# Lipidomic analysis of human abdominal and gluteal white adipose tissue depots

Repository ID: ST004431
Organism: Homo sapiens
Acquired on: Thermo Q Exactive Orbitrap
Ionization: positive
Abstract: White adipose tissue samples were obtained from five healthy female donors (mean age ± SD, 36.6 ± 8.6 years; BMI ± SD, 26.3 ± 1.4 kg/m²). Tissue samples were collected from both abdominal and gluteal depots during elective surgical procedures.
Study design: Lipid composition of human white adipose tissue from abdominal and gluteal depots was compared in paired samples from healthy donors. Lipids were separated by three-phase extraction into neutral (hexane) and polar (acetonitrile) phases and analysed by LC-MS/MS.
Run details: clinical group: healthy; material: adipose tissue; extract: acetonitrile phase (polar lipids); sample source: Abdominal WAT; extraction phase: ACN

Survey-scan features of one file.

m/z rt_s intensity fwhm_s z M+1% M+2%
764.574 1252 1.5e5 16 - - -
561.111 1252 7.2e4 715 - - -
894.811 1252 5.3e4 72 - - -
436.858 1252 5.2e4 19 - - -
549.489 1252 4.9e4 13 - - -
432.919 1255 6.1e4 56 - - -
396.908 1255 5.6e4 21 - - -
298.246 1255 5.6e4 98 - - -
730.585 1258 4.8e5 16 1 45 -
713.558 1258 2.2e5 13 1 42 -
751.514 1258 8.2e4 11 - - -
659.515 1258 5.1e4 109 - - -
593.443 1260 6.5e4 48 - - -
270.316 1260 6.0e4 37 - - -
307.190 1260 5.2e4 45 - - -
659.483 1260 4.4e4 13 - - -
888.804 1263 1.8e5 32 1 70 -
817.670 1263 1.4e5 11 - - -
746.565 1263 5.9e4 45 - - -
414.184 1263 5.6e4 88 - - -
615.457 1263 4.7e4 43 - - -
319.225 1263 4.7e4 53 - - -
893.758 1266 1.6e5 13 1 48 -
709.517 1266 5.4e4 32 - - -
409.373 1266 4.9e4 21 - - -
333.335 1266 4.7e4 29 - - -
425.136 1268 1.5e5 933 - - -
464.896 1268 7.5e4 838 - - -
862.788 1273 4.3e5 19 1 57 16
867.743 1273 3.4e5 21 1 53 -
699.798 1273 5.4e4 29 - - -
635.881 1276 5.9e4 122 - - -
274.275 1276 4.9e4 27 - - -
453.167 1276 4.7e4 82 - - -
325.201 1276 4.4e4 27 - - -
341.233 1279 6.1e4 168 - - -
752.792 1279 5.2e4 21 - - -
358.855 1279 4.9e4 32 - - -
701.257 1281 4.9e4 29 - - -
837.738 1281 4.3e4 16 - - -
